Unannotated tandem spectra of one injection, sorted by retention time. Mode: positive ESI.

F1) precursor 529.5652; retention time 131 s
89.062: 3; 281.049: 6; 469.266: 7; 511.198: 23; 512.194: 100

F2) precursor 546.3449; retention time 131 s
86.093: 1; 116.969: 1; 119.087: 1; 146.983: 13; 195.037: 18; 236.994: 3; 339.292: 2; 341.307: 2; 387.216: 4; 425.227: 3; 443.250: 16; 486.277: 13; 487.278: 18; 490.036: 1; 529.230: 5; 546.346: 100

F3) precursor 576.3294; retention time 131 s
88.075: 2; 111.044: 1; 119.086: 24; 133.063: 7; 235.149: 2; 261.109: 2; 263.128: 12; 307.127: 1; 397.199: 8; 411.179: 5; 433.160: 4; 531.270: 64; 531.340: 2; 576.329: 100

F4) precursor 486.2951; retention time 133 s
176.992: 6; 363.286: 5; 425.238: 4; 443.251: 68; 486.290: 100

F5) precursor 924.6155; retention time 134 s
133.087: 2; 195.122: 29; 377.327: 55; 394.351: 100; 438.377: 3; 531.267: 4; 548.289: 2; 924.609: 13

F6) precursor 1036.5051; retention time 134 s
119.085: 4; 263.128: 2; 307.116: 2; 397.200: 7; 411.180: 4; 531.274: 100; 547.262: 3; 548.300: 43; 1036.507: 32

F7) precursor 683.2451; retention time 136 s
116.967: 11; 153.097: 4; 195.037: 100; 324.919: 2; 427.017: 23; 445.005: 2; 445.022: 15; 589.326: 4; 589.372: 3; 623.354: 2; 683.249: 98

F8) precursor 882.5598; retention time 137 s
119.091: 2; 151.095: 2; 152.100: 3; 195.124: 27; 308.123: 4; 350.328: 12; 351.319: 2; 377.326: 69; 394.350: 100; 395.353: 3; 398.212: 6; 399.211: 5; 412.168: 3; 531.276: 27; 532.276: 47; 533.279: 43; 548.296: 3; 549.304: 36; 550.307: 31; 822.358: 3; 822.438: 5

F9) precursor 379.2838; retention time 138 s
71.086: 3; 83.088: 1; 149.025: 28; 177.164: 6; 184.987: 4; 189.165: 3; 195.034: 1; 214.956: 11; 217.019: 8; 232.967: 3; 249.058: 13; 258.951: 5; 269.235: 2; 276.965: 7; 287.235: 5; 295.217: 7; 319.213: 6; 379.281: 100

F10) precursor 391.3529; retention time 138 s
59.063: 86; 149.024: 14; 167.038: 3; 195.036: 7; 196.043: 3; 197.038: 13; 391.353: 100

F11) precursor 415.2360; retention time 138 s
119.087: 3; 295.195: 100; 296.204: 3; 313.206: 45; 331.204: 2; 331.222: 2; 355.214: 12; 355.230: 4; 373.226: 3; 373.235: 3

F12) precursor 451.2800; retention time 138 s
59.064: 52; 195.033: 5; 195.048: 8; 253.091: 5; 295.196: 31; 313.211: 14; 330.923: 11; 355.282: 22; 434.160: 54; 434.175: 8; 451.280: 100

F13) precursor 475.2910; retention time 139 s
295.194: 100; 313.205: 46; 331.217: 4; 355.216: 34; 373.225: 11; 415.234: 6; 415.272: 3; 475.288: 3

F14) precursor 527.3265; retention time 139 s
116.968: 11; 134.980: 3; 195.037: 100; 322.030: 2; 327.208: 3; 328.204: 3; 457.149: 14; 509.376: 3; 510.188: 14; 527.321: 12

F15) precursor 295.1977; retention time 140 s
56.967: 1; 59.061: 1; 71.953: 1; 96.995: 1; 105.070: 1; 116.967: 11; 133.058: 1; 133.066: 3; 134.975: 1; 134.984: 1; 189.125: 2; 195.037: 14; 196.038: 1; 203.079: 1; 204.102: 2; 207.136: 1; 221.115: 2; 237.080: 11; 277.014: 2; 295.194: 100

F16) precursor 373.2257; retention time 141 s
98.981: 3; 172.989: 4; 195.031: 21; 245.223: 14; 264.238: 38; 271.940: 34; 287.158: 15; 289.957: 10; 295.197: 100; 313.197: 10; 313.207: 57; 355.231: 11; 356.110: 39

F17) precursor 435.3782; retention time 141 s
59.064: 24; 147.028: 4; 165.033: 16; 183.035: 8; 229.007: 19; 295.196: 5; 314.987: 33; 361.085: 6; 375.006: 30; 377.188: 12; 377.202: 30; 393.168: 25; 435.378: 100

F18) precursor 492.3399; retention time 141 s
86.097: 1; 133.068: 1; 151.013: 1; 161.095: 8; 163.018: 4; 195.034: 1; 207.033: 2; 225.043: 5; 251.046: 6; 265.019: 1; 281.035: 1; 281.052: 6; 295.201: 2; 297.086: 5; 299.062: 2; 307.109: 11; 344.048: 1; 363.175: 21; 363.214: 1; 367.128: 1; 419.234: 18; 429.117: 1; 433.276: 5; 457.170: 1; 475.188: 1; 475.298: 22; 475.330: 2; 492.346: 100

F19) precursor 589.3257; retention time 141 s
59.063: 11; 201.050: 1; 395.070: 3; 531.256: 1; 589.324: 100

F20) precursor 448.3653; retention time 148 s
59.063: 59; 116.972: 1; 134.977: 1; 195.035: 22; 196.039: 14; 199.171: 2; 253.095: 8; 254.094: 14; 329.970: 2; 367.336: 2; 371.065: 2; 372.072: 2; 413.299: 1; 431.279: 6; 448.367: 100

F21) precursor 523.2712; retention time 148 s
59.063: 21; 184.077: 2; 195.038: 3; 220.122: 1; 220.135: 1; 235.148: 3; 321.216: 1; 321.234: 1; 331.149: 2; 339.217: 1; 403.213: 13; 421.219: 1; 421.235: 1; 463.196: 1; 463.239: 1; 488.150: 4; 523.269: 100

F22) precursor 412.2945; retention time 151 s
59.063: 5; 59.069: 3; 217.019: 25; 218.019: 30; 376.320: 100; 412.296: 84

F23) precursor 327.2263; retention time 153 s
59.062: 4; 62.068: 1; 77.040: 4; 98.984: 7; 146.921: 1; 152.063: 27; 196.965: 3; 215.023: 19; 223.028: 6; 228.096: 6; 233.039: 13; 251.049: 12; 291.054: 4; 309.069: 9; 309.211: 14; 310.262: 3; 310.286: 4; 327.222: 100

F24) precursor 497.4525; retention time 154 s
89.061: 24; 90.064: 4; 133.086: 31; 134.090: 11; 177.113: 14; 178.115: 7; 195.123: 4; 239.150: 3; 240.147: 2; 283.175: 100; 284.178: 100; 479.394: 2; 480.396: 59

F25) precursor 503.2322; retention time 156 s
147.027: 7; 175.021: 3; 321.030: 83; 377.089: 97; 377.113: 21; 433.152: 53; 444.994: 17; 503.230: 100

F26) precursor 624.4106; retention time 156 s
59.064: 30; 526.384: 7; 564.185: 13; 564.298: 6; 607.195: 6; 624.407: 100

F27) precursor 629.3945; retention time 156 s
116.969: 12; 134.980: 3; 195.035: 100; 435.372: 2; 545.338: 26; 593.366: 9; 612.347: 10

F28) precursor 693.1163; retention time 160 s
119.084: 10; 133.060: 4; 257.304: 8; 413.200: 8; 545.260: 6; 563.263: 9; 637.306: 7; 659.300: 100; 660.282: 3; 675.397: 94; 676.375: 3

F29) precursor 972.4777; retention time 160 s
525.177: 2; 581.241: 16; 637.303: 100; 654.329: 25; 972.476: 17

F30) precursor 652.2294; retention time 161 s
635.254: 6; 635.295: 100; 637.322: 3; 643.288: 8; 643.322: 6; 644.314: 16

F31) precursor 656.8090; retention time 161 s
526.183: 5; 527.185: 9; 581.242: 6; 582.244: 10; 583.248: 42; 637.303: 17; 638.306: 3; 639.310: 100; 656.808: 4

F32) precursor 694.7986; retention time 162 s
59.065: 6; 509.410: 4; 525.151: 5; 525.179: 7; 579.537: 100; 581.240: 42; 581.253: 6; 637.306: 91; 656.256: 5; 656.280: 31; 658.247: 3; 665.275: 12; 677.365: 15; 677.391: 7; 677.461: 3; 686.288: 33; 694.805: 24

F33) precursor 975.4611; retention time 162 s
581.242: 17; 582.245: 5; 637.303: 100; 638.309: 41; 639.313: 5; 640.314: 2; 654.335: 15; 655.335: 9; 659.286: 81; 660.288: 28; 966.949: 6; 975.460: 65

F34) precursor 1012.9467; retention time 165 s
375.323: 3; 376.319: 94; 637.306: 16; 654.325: 3; 659.286: 5; 660.284: 4; 735.270: 2; 952.525: 10; 974.426: 100; 1012.950: 27

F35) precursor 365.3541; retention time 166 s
89.061: 26; 90.065: 6; 107.072: 3; 133.087: 8; 134.091: 3; 151.097: 100; 152.100: 45; 347.315: 3; 348.318: 38

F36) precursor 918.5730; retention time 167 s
282.277: 3; 525.178: 3; 531.275: 3; 581.239: 28; 637.305: 100; 659.275: 2; 918.570: 84

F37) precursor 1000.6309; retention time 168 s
151.098: 37; 347.316: 49; 364.343: 100; 637.298: 3; 1000.636: 37

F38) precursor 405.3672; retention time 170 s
59.063: 65; 59.084: 2; 116.970: 2; 134.978: 2; 194.922: 2; 195.039: 6; 212.936: 9; 238.913: 4; 240.912: 3; 240.974: 2; 240.990: 3; 256.918: 2; 280.916: 3; 282.962: 12; 285.025: 3; 300.979: 2; 301.286: 3; 338.967: 4; 342.976: 8; 345.304: 3; 360.999: 3; 405.366: 100

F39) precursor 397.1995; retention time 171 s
91.060: 6; 95.048: 2; 107.087: 3; 111.046: 2; 117.070: 2; 119.086: 90; 133.064: 10; 135.083: 3; 149.026: 3; 150.032: 4; 156.095: 2; 157.101: 2; 187.114: 2; 199.108: 4; 216.952: 14; 233.003: 2; 234.961: 3; 256.964: 19; 263.130: 32; 274.975: 9; 274.988: 4; 276.937: 5; 277.028: 6; 294.981: 3; 295.032: 10; 314.989: 5; 336.962: 3; 397.203: 100

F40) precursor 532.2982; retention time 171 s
119.086: 100; 120.090: 41; 129.055: 2; 133.066: 17; 134.069: 7; 135.081: 2; 235.147: 3; 236.152: 3; 263.128: 13; 264.131: 10; 307.119: 5; 308.121: 5; 397.200: 6; 398.204: 15; 411.179: 4; 412.184: 11

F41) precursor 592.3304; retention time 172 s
59.062: 4; 321.029: 10; 377.092: 49; 433.153: 100; 451.160: 2; 510.298: 2; 531.265: 4; 575.289: 9; 592.330: 34

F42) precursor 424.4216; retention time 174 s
70.067: 9; 70.079: 2; 84.080: 2; 89.061: 7; 123.115: 1; 133.085: 8; 135.117: 1; 141.064: 2; 149.021: 6; 151.094: 3; 177.112: 2; 195.044: 1; 195.124: 1; 215.993: 3; 239.149: 34; 279.161: 4; 315.263: 2; 321.287: 3; 336.322: 8; 338.348: 13; 364.314: 2; 367.373: 2; 381.383: 23; 407.217: 2; 407.251: 2; 407.334: 22; 407.362: 1; 424.427: 100

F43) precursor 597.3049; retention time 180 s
59.063: 27; 60.065: 1; 455.135: 1; 537.280: 1; 562.153: 1; 595.402: 1; 597.307: 100

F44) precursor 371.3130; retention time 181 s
59.063: 3; 73.048: 14; 116.970: 2; 149.045: 2; 195.039: 8; 248.986: 3; 250.971: 9; 265.019: 5; 266.999: 50; 268.981: 11; 281.051: 12; 285.010: 17; 299.059: 2; 311.002: 2; 329.001: 4; 355.071: 100; 371.314: 2

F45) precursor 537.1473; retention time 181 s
73.047: 7; 207.045: 3; 211.021: 11; 223.064: 17; 225.043: 2; 229.033: 6; 266.998: 20; 268.977: 7; 281.050: 22; 285.009: 7; 341.023: 7; 355.070: 100; 371.102: 94; 416.933: 3; 416.968: 3; 481.164: 21; 504.104: 2; 519.141: 4

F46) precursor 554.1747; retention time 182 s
73.049: 4; 207.032: 11; 223.064: 42; 225.043: 7; 266.999: 23; 268.978: 4; 281.051: 31; 285.010: 8; 297.083: 9; 299.061: 8; 341.017: 5; 355.070: 98; 371.101: 100; 429.087: 3; 445.120: 4; 519.137: 7; 537.147: 10; 554.174: 19

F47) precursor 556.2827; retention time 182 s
73.049: 4; 207.032: 7; 209.029: 5; 223.064: 26; 224.064: 9; 225.061: 22; 266.999: 12; 268.000: 5; 268.997: 16; 281.051: 14; 282.052: 7; 283.049: 19; 285.009: 4; 287.007: 5; 297.082: 4; 299.076: 8; 301.059: 4; 343.016: 4; 355.070: 32; 356.070: 22; 357.068: 82; 371.102: 39; 372.102: 27; 373.100: 100; 447.117: 4; 521.137: 8; 539.146: 14; 539.257: 4

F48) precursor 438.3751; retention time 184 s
89.061: 14; 133.085: 22; 149.026: 4; 177.111: 5; 232.975: 3; 239.150: 100; 245.147: 5; 256.963: 7; 257.968: 8; 273.103: 2; 274.970: 5; 403.305: 4; 421.334: 7; 421.355: 31; 438.380: 95

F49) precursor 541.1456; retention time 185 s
268.005: 16; 300.063: 13; 314.830: 14; 327.196: 34; 332.920: 14; 357.058: 16; 357.069: 25; 358.071: 24; 359.078: 13; 373.100: 40; 375.086: 44; 384.955: 30; 400.982: 12; 401.983: 100; 416.967: 12; 418.908: 12; 458.943: 16; 463.028: 36; 478.950: 13; 481.034: 13; 490.057: 15; 490.071: 17; 506.074: 46; 506.094: 70; 524.083: 24; 524.108: 20; 525.017: 49; 541.138: 22

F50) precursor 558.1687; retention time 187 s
207.032: 9; 223.063: 14; 224.069: 16; 225.061: 40; 226.056: 10; 267.003: 10; 268.998: 20; 283.046: 28; 284.053: 10; 285.050: 17; 299.081: 8; 300.071: 13; 301.054: 7; 302.058: 7; 355.065: 9; 356.066: 16; 357.068: 73; 358.067: 37; 359.066: 79; 371.106: 12; 372.105: 12; 373.101: 95; 374.096: 54; 375.098: 100; 449.122: 9; 523.129: 18; 541.154: 21; 558.170: 44

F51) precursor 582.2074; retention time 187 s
177.127: 26; 195.034: 3; 223.060: 23; 281.055: 5; 355.086: 14; 371.102: 18; 389.114: 11; 464.432: 8; 582.212: 100

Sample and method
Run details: method: positive ion mode; run type: pooled QC
Title: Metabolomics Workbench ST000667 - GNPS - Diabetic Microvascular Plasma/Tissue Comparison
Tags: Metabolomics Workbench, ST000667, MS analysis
